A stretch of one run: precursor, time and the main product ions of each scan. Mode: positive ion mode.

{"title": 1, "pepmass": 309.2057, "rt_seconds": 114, "ions": [[309.202,1000],[233.057,181],[87.045,152],[218.941,152],[194.123,134],[262.999,127],[216.087,116],[243.054,98],[191.999,94],[307.188,87],[179.816,76],[112.051,72],[303.180,69],[206.071,43]]}

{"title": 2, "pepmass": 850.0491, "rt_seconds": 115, "ions": [[807.998,1000],[809.000,158],[850.042,132],[245.936,59],[675.977,56],[243.941,37],[246.921,36],[543.962,36],[563.968,36],[810.011,35],[319.934,32],[676.981,26],[655.969,25],[431.948,24],[693.986,24],[175.993,22],[182.966,21]]}

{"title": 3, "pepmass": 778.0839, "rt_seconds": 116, "ions": [[693.994,1000],[736.030,546],[694.988,365],[561.959,181],[778.076,144],[243.938,127],[297.935,122],[155.987,104],[395.878,104],[579.983,87],[467.977,85],[233.977,82],[239.840,82],[245.939,82],[214.955,75],[315.945,75],[358.939,75],[598.948,75],[115.037,73],[268.978,71],[320.996,71],[495.743,71]]}

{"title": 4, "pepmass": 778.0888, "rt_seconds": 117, "ions": [[693.989,1000],[736.033,375],[694.990,178],[246.924,140],[480.340,118],[429.943,110],[317.933,106],[561.984,106],[243.936,82],[164.974,80],[449.958,78],[693.907,78],[442.843,76],[458.011,74],[319.919,64],[348.850,62],[388.245,60],[245.008,58],[316.973,58],[656.685,58],[233.982,56],[337.946,54]]}

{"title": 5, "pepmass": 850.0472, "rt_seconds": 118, "ions": [[808.000,1000],[809.004,175],[850.046,119],[675.984,99],[245.938,76],[299.925,55],[655.979,55],[246.920,46],[810.005,45],[563.978,39],[317.936,36],[248.918,29],[319.935,29],[254.970,29],[359.951,29],[227.925,26],[695.980,25],[523.954,23],[635.973,21],[247.931,21]]}

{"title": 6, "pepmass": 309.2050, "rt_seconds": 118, "ions": [[309.204,1000],[163.144,216],[272.070,216],[307.209,178],[98.985,169],[221.162,164],[289.060,164],[227.184,160],[183.078,155],[284.922,150],[271.835,146],[172.034,141],[271.050,131],[216.085,122],[287.002,122],[287.083,122],[219.104,117],[279.001,113],[216.864,103]]}

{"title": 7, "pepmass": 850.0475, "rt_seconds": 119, "ions": [[808.001,1000],[809.005,151],[675.982,121],[850.049,115],[245.935,104],[243.944,68],[655.975,48],[299.928,40],[247.933,35],[359.944,33],[246.922,32],[543.960,31],[315.941,29],[563.975,28],[266.931,27],[173.993,26],[471.963,25],[212.912,25],[693.997,24],[248.915,23],[244.927,21],[227.930,21]]}

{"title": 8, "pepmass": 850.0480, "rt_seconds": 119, "ions": [[808.000,1000],[809.007,155],[850.050,118],[245.938,94],[175.989,47],[675.980,45],[248.915,31],[299.932,30],[182.973,27],[359.942,26],[339.941,26],[810.003,25],[243.940,24],[563.969,24],[246.927,23],[228.910,21]]}

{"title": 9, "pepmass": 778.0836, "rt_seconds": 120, "ions": [[693.993,1000],[736.040,266],[694.997,139],[737.033,50],[778.088,50],[561.973,43],[429.964,42],[541.975,41],[581.974,39],[80.945,37],[390.862,37],[143.984,36],[297.936,36],[193.015,32],[191.996,31],[266.929,31],[640.033,31],[646.045,31],[663.940,31],[225.930,30],[294.980,30],[409.941,30]]}

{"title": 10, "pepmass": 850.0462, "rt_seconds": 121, "ions": [[807.999,1000],[808.994,164],[850.049,147],[675.985,95],[299.925,82],[245.935,74],[563.970,60],[243.941,49],[246.924,48],[248.910,40],[359.946,39],[810.000,38],[319.936,35],[175.988,35],[212.916,32],[693.992,30],[173.087,27],[232.924,26],[543.965,25],[655.975,24],[460.996,24],[317.939,23]]}

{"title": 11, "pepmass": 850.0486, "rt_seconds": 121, "ions": [[808.003,1000],[808.996,207],[850.040,108],[675.981,91],[245.941,77],[248.921,59],[228.912,52],[543.969,45],[451.947,43],[655.970,43],[246.926,41],[563.967,39],[693.972,36],[227.924,32],[299.931,32],[243.942,31],[244.924,29],[695.974,27],[807.925,26],[676.991,24],[320.928,24],[411.948,23]]}

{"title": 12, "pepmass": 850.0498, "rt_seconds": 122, "ions": [[807.999,1000],[809.002,217],[850.041,129],[675.981,82],[245.933,59],[543.970,52],[655.967,49],[246.922,48],[227.924,34],[693.989,34],[810.018,34],[563.962,32],[243.947,28],[299.928,27],[185.948,24],[319.931,23],[359.940,23],[182.967,21],[807.844,21]]}

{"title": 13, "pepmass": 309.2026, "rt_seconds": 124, "ions": [[309.204,1000],[133.100,122],[141.125,122],[191.017,119],[209.124,119],[289.261,115],[95.087,106],[251.166,100],[239.112,97],[251.095,97],[273.223,82],[171.034,79],[221.079,67],[281.026,67],[111.040,64],[263.888,64],[173.071,58],[156.137,36]]}

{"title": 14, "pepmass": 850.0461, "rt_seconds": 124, "ions": [[808.001,1000],[809.003,202],[850.051,105],[245.937,82],[675.986,66],[246.920,37],[810.000,35],[543.963,33],[247.938,31],[227.928,27],[563.968,26],[431.937,26],[451.950,24],[655.988,24],[359.947,22],[175.984,20]]}

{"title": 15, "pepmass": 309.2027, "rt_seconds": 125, "ions": [[309.201,1000],[85.105,124],[149.022,104],[147.031,99],[223.158,94],[155.003,86],[101.065,84],[131.997,84],[188.973,76],[291.196,69],[128.105,66],[223.212,66],[275.234,63],[264.213,56],[111.041,53],[173.008,53],[265.180,53],[231.849,48],[191.035,41],[229.199,38],[306.310,38]]}

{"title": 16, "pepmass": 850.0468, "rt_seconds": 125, "ions": [[808.000,1000],[809.004,172],[850.048,134],[675.988,107],[245.941,102],[543.960,61],[431.947,49],[451.951,38],[319.934,38],[655.979,30],[171.998,29],[359.950,27],[247.929,25],[693.980,24],[391.937,23],[246.928,21],[563.975,21]]}

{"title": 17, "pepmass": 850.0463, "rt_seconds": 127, "ions": [[808.001,1000],[809.010,152],[245.936,111],[227.929,73],[675.979,64],[246.924,47],[236.962,34],[185.951,33],[299.928,31],[266.931,30],[337.946,30],[319.933,30],[247.931,29],[175.986,29],[695.986,29],[543.955,28],[619.462,27],[210.919,26],[471.961,26],[431.944,25],[212.918,23],[228.914,23]]}

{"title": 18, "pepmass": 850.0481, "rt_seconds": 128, "ions": [[808.002,1000],[809.003,165],[850.049,124],[675.980,71],[245.940,58],[246.919,38],[247.935,38],[810.002,37],[319.936,32],[359.947,31],[655.969,30],[563.977,28],[243.946,26],[543.971,26],[299.922,21],[693.991,21],[175.988,21]]}

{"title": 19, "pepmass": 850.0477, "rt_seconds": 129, "ions": [[807.999,1000],[809.005,156],[850.038,105],[675.981,103],[543.960,49],[245.937,47],[243.943,42],[563.960,36],[248.916,33],[695.979,29],[182.972,28],[246.932,26],[810.009,26],[236.963,24],[175.987,23],[247.933,22],[320.923,21]]}

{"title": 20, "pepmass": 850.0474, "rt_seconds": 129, "ions": [[808.001,1000],[809.003,168],[850.046,131],[245.934,52],[675.970,43],[246.923,39],[319.936,36],[175.990,35],[243.943,31],[212.915,27],[543.965,22],[247.933,21]]}

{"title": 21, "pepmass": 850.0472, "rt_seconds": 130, "ions": [[808.002,1000],[809.000,196],[850.053,104],[675.980,75],[245.940,66],[246.922,66],[810.016,30],[248.922,30],[583.968,25],[212.916,23],[320.917,22]]}

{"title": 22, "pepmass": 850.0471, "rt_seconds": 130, "ions": [[808.002,1000],[850.049,177],[808.994,116],[675.988,71],[245.937,53],[563.967,36],[543.959,32],[246.919,27],[451.955,26],[655.975,21],[247.930,21]]}

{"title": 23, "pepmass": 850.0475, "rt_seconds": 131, "ions": [[808.001,1000],[809.005,165],[850.047,132],[675.983,81],[245.937,76],[246.922,52],[247.930,47],[243.941,33],[543.965,32],[299.925,28],[563.967,24],[583.984,23],[227.928,21],[809.999,21],[236.959,20]]}

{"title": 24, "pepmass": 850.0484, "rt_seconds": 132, "ions": [[808.000,1000],[850.049,155],[245.940,138],[809.005,127],[675.979,85],[563.968,64],[695.988,46],[248.917,44],[299.926,43],[359.947,38],[212.915,35],[543.956,35],[451.954,34],[234.965,34],[237.944,32],[246.918,31],[431.946,29],[243.943,27],[175.992,26],[319.931,26],[523.951,25],[655.968,23]]}

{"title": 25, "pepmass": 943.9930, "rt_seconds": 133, "ions": [[943.994,1000],[195.060,115],[479.056,106],[241.972,104],[354.965,97],[425.870,88],[209.105,79],[209.941,79],[471.033,70],[536.018,70],[320.970,68],[744.582,68],[212.067,63],[198.900,61],[830.872,61],[287.025,59],[343.874,59],[293.907,57],[167.092,54],[525.920,54],[572.760,54],[507.903,52]]}

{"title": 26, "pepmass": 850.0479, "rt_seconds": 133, "ions": [[808.000,1000],[809.013,176],[675.982,160],[245.936,126],[850.048,93],[247.935,62],[246.925,50],[175.988,48],[299.924,46],[243.944,41],[319.934,39],[359.954,38],[693.997,38],[543.964,37],[471.966,32],[224.917,28],[266.930,28],[182.970,27],[328.970,27],[635.964,26],[431.950,25],[451.955,25]]}

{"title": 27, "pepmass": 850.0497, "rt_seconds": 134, "ions": [[808.002,1000],[675.979,201],[809.002,159],[245.937,119],[850.046,102],[451.951,58],[232.928,49],[248.918,49],[212.917,46],[563.972,44],[297.935,41],[655.985,41],[409.940,37],[254.971,36],[695.977,34],[227.928,33],[359.945,33],[543.961,33],[246.923,32],[299.924,31],[693.989,29],[320.917,29]]}

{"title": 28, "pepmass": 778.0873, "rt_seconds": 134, "ions": [[693.993,1000],[736.037,248],[694.989,246],[429.952,201],[737.028,138],[626.893,104],[229.916,102],[287.947,91],[604.728,89],[367.065,82],[132.999,80],[243.940,76],[430.950,73],[561.962,73],[349.947,71],[409.999,71],[370.973,69],[409.904,69],[461.828,69],[757.086,67],[778.081,67],[155.985,60]]}

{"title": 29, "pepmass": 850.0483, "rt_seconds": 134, "ions": [[808.001,1000],[809.005,228],[850.045,160],[675.984,146],[245.940,59],[248.916,43],[695.987,35],[809.999,31],[563.971,30],[230.926,30],[299.933,29],[655.962,26],[246.920,24],[236.962,24],[175.987,23],[185.951,22],[348.976,21],[694.008,21],[523.951,21]]}

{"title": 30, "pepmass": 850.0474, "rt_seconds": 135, "ions": [[807.999,1000],[809.009,194],[850.045,158],[245.938,90],[675.985,85],[246.920,85],[299.930,46],[182.971,42],[247.935,39],[655.993,39],[563.973,38],[543.956,35],[319.928,32],[232.922,28],[175.989,27],[807.922,27],[810.002,26],[228.902,25],[411.943,25],[431.944,24],[451.946,23],[676.987,23]]}

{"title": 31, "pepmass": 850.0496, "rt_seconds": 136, "ions": [[807.999,1000],[809.001,195],[245.936,107],[850.046,98],[675.977,94],[655.977,45],[266.929,42],[563.967,40],[319.936,39],[246.921,36],[299.933,32],[693.994,30],[543.962,26],[236.964,24],[695.986,23],[809.997,22],[247.007,20],[250.913,20],[175.987,20]]}

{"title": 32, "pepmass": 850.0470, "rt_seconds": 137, "ions": [[808.000,1000],[808.996,155],[850.045,143],[245.939,73],[675.979,73],[236.962,44],[695.983,34],[319.935,31],[543.962,31],[810.003,28],[694.004,25],[431.939,22],[320.918,21]]}

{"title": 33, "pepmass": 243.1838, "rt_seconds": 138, "ions": [[243.183,1000],[193.139,777],[102.091,416],[202.106,194],[123.116,175],[85.064,152],[215.149,116],[173.125,110],[145.048,82],[162.080,61],[124.121,50],[81.068,46],[128.108,36],[79.053,29],[93.072,27],[169.127,27],[189.139,26],[129.075,26],[180.130,25],[172.116,23],[113.047,22],[99.044,22]]}

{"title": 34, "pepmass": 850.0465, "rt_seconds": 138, "ions": [[807.998,1000],[245.937,201],[809.000,149],[675.978,101],[543.958,74],[693.989,64],[451.953,54],[175.989,50],[460.985,50],[809.990,50],[248.917,43],[234.963,41],[635.981,39],[266.925,37],[655.979,37],[339.943,35],[583.972,35],[254.969,34],[563.966,34],[230.929,33],[232.916,33],[173.990,33]]}

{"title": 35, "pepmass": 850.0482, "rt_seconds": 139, "ions": [[808.001,1000],[809.000,192],[245.939,148],[850.049,78],[675.983,70],[543.959,54],[693.986,48],[655.978,46],[451.952,46],[246.925,44],[359.948,43],[695.978,39],[563.966,38],[299.928,35],[225.932,29],[583.966,27],[164.960,26],[173.996,25],[243.946,24],[175.985,24],[227.928,22],[182.970,20]]}

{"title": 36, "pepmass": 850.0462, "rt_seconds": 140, "ions": [[807.998,1000],[808.998,247],[675.983,124],[245.936,117],[850.052,111],[248.919,47],[563.967,45],[810.008,44],[297.938,40],[299.927,40],[175.987,38],[693.987,32],[319.939,31],[655.977,28],[263.950,25],[523.948,25],[543.950,24],[212.915,24],[411.940,23],[339.939,23],[451.957,23],[441.993,21]]}

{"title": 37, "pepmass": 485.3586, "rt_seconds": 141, "ions": [[485.357,1000],[102.090,245],[123.118,205],[103.093,87],[317.159,81],[451.790,67],[315.215,66],[408.896,54],[268.910,52],[338.181,52],[301.014,50],[333.195,50],[344.168,47],[124.041,45],[209.114,45],[128.104,44],[233.068,44],[285.861,44],[432.953,44],[243.942,40],[331.221,40],[332.836,37]]}

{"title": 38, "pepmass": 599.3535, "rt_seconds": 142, "ions": [[485.360,1000],[102.091,280],[486.356,122],[128.108,115],[485.425,72],[221.017,56],[303.193,51],[329.142,51],[331.218,51],[488.259,51],[212.100,49],[425.330,48],[175.031,46],[184.164,46],[317.091,46],[327.175,46],[103.095,45],[326.912,45],[409.148,45],[487.405,44],[123.115,42],[165.007,41]]}

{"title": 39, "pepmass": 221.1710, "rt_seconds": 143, "ions": [[221.169,1000],[102.091,493],[123.119,429],[170.962,138],[185.114,138],[151.113,128],[161.092,128],[125.122,121],[128.108,121],[216.973,121],[145.051,111],[178.086,111],[117.072,107],[81.069,97],[140.152,91],[103.038,84],[99.080,81],[83.083,74]]}

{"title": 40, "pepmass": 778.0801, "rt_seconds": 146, "ions": [[693.990,1000],[736.032,315],[694.994,230],[778.087,189],[244.925,143],[241.944,136],[235.989,121],[198.062,107],[280.997,102],[408.978,102],[561.969,92],[355.051,90],[337.957,87],[509.945,85],[369.032,80],[218.061,77],[274.982,77],[317.932,77],[541.954,77],[389.944,75],[181.960,73],[334.934,73]]}

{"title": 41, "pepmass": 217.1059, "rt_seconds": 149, "ions": [[123.082,1000],[153.094,919],[204.063,892],[111.040,865],[107.083,757],[152.090,730],[200.108,676],[174.951,622],[111.079,540]]}

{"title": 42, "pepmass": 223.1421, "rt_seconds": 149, "ions": [[223.142,1000],[205.117,124],[197.147,116],[135.042,106],[198.965,101],[89.057,93],[113.960,85],[154.940,72],[163.041,65],[177.039,62],[215.056,59],[218.977,52],[102.968,49],[151.073,49]]}

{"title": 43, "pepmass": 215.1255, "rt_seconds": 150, "ions": [[215.127,1000],[105.069,160],[139.052,154],[155.070,125],[97.991,122],[181.114,113],[121.032,97],[195.915,94],[213.106,85],[199.940,81],[172.996,78],[115.006,72],[127.072,63],[126.057,44]]}

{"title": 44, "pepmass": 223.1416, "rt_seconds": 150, "ions": [[223.143,1000],[216.973,163],[144.013,150],[180.963,150],[158.961,116],[87.043,110],[163.043,110],[107.051,106],[199.017,103],[205.021,103],[209.015,96],[218.029,96],[176.975,63],[182.992,53]]}

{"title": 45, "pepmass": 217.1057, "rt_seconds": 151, "ions": [[217.104,1000],[155.055,211],[89.059,146],[165.010,119],[169.969,112],[80.948,109],[104.064,109],[153.089,99],[150.966,95],[95.085,92]]}

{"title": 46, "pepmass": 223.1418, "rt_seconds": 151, "ions": [[223.142,1000],[149.025,155],[97.971,129],[103.073,90],[211.996,85],[209.019,83],[150.026,81],[164.154,81],[178.994,76],[87.045,74],[107.051,72],[197.149,68],[165.127,59],[109.102,57],[151.040,57],[171.010,55],[219.048,55],[118.046,50]]}

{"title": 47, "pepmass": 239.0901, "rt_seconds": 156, "ions": [[239.088,1000],[163.075,198],[196.137,178],[85.101,144],[181.171,144],[183.092,144],[235.025,138],[126.142,124],[237.140,111],[178.916,97],[223.166,94],[155.977,91],[234.073,91],[179.144,84],[198.037,77],[95.084,74],[222.111,50]]}

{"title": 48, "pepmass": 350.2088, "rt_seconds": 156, "ions": [[250.156,1000],[143.095,935],[243.147,798],[350.209,509],[202.109,414],[145.052,321],[216.123,294],[123.117,252],[159.066,176],[115.038,134],[245.152,107],[81.069,92],[84.082,87],[203.110,81],[156.100,78],[144.096,66],[251.157,62],[284.184,59],[124.120,58],[256.156,58],[324.229,55],[102.093,54]]}

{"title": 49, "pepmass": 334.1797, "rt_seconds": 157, "ions": [[120.057,1000],[334.183,516],[123.120,289],[124.122,172],[147.079,126],[164.098,122],[81.067,112],[152.102,110],[121.037,107],[87.046,100],[217.078,100],[220.964,95],[183.149,93],[293.941,91],[133.043,86],[109.104,84],[280.934,84],[328.055,81],[207.157,79],[312.867,79],[121.062,76],[319.057,76]]}

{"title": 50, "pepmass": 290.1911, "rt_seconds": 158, "ions": [[202.107,1000],[102.092,971],[145.050,620],[143.097,423],[193.137,423],[243.149,284],[206.153,264],[125.125,240],[204.799,221],[101.026,216],[124.121,216],[191.185,216],[214.985,216],[119.077,202],[141.056,188],[224.258,178],[209.961,168],[159.030,159],[162.075,154],[183.056,154],[288.183,149],[174.954,144]]}

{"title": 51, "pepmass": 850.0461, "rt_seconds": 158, "ions": [[807.999,1000],[808.998,132],[850.045,112],[675.980,96],[245.939,78],[185.950,44],[175.988,42],[319.932,35],[563.972,34],[810.013,30],[299.928,28],[693.987,28],[243.941,27],[337.940,24],[228.903,23],[247.934,22],[543.970,20],[635.969,20]]}

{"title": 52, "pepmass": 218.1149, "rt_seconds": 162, "ions": [[218.116,1000],[173.082,139],[199.090,118],[77.003,77],[84.961,77],[101.059,77],[171.966,75],[155.066,68],[160.076,68],[181.051,66],[143.999,58],[189.042,35]]}

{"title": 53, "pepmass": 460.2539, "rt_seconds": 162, "ions": [[460.251,1000],[102.091,521],[123.115,268],[272.144,142],[430.137,130],[323.113,126],[143.966,114],[156.141,114],[159.060,114],[443.296,114],[235.855,111],[360.026,111],[177.106,108],[299.073,108],[326.031,105],[394.990,99],[263.093,96],[391.093,96],[267.152,93],[325.180,93],[457.746,93],[263.205,87]]}

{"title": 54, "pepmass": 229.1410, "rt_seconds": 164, "ions": [[229.142,1000],[211.172,169],[95.089,166],[152.116,110],[94.075,107],[97.103,92],[149.059,87],[80.057,74],[81.070,74],[191.017,72],[83.087,69],[154.939,64],[176.976,46],[199.175,46]]}

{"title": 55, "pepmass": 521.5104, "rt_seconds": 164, "ions": [[498.495,1000],[451.484,697],[507.502,500],[168.057,298],[223.071,258],[247.931,252],[282.877,247],[233.071,202],[149.949,197],[371.746,197],[382.904,197],[247.085,192],[249.926,192],[442.743,192],[202.102,187],[101.022,182],[325.260,182],[442.500,182],[99.044,172],[254.251,172],[404.491,172],[213.142,167]]}

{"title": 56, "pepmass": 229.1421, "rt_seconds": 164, "ions": [[229.143,1000],[142.969,206],[147.991,180],[187.128,171],[191.022,162],[81.069,158],[198.109,154],[193.120,149],[212.158,149],[211.178,145],[212.111,136],[118.000,127],[119.082,123],[223.065,123],[127.081,110],[109.098,101],[175.149,101],[207.016,92],[186.957,88],[111.113,79],[97.062,61]]}

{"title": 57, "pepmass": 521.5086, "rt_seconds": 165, "ions": [[507.499,1000],[498.492,488],[247.935,284],[451.495,256],[451.970,248],[395.481,216],[395.728,208],[189.000,192],[176.967,188],[407.008,184],[195.979,176],[206.067,172],[518.505,172],[209.115,168],[299.938,164],[360.910,164],[164.985,152],[397.481,148],[244.918,144],[268.977,140],[316.903,140],[80.945,136]]}

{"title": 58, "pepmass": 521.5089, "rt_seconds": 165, "ions": [[507.497,1000],[451.490,914],[498.506,425],[507.996,343],[442.723,302],[247.936,269],[498.988,229],[229.922,192],[339.946,184],[366.011,176],[338.940,171],[105.984,163],[494.251,155],[283.702,147],[225.048,143],[498.589,143],[518.486,143],[224.116,135],[250.918,135],[349.157,135],[482.968,135],[95.047,131]]}

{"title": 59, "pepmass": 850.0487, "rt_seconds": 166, "ions": [[807.999,1000],[245.937,193],[809.000,156],[850.050,128],[675.978,104],[655.976,65],[810.017,61],[543.955,44],[299.926,43],[254.974,42],[388.995,40],[563.960,40],[319.935,37],[583.966,36],[248.916,34],[236.961,33],[348.971,31],[243.943,28],[183.966,28],[693.998,28],[212.916,27],[250.911,27]]}

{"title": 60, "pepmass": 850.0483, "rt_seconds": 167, "ions": [[807.999,1000],[675.975,140],[808.995,126],[850.047,126],[245.935,79],[810.003,66],[695.977,47],[246.926,38],[563.973,36],[182.971,33],[299.927,32],[655.967,31],[676.974,27],[693.989,26],[359.949,25],[175.990,24],[227.926,20]]}

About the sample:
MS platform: maXis
This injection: run type: blank
Project: AMG 500 09202016
Tags: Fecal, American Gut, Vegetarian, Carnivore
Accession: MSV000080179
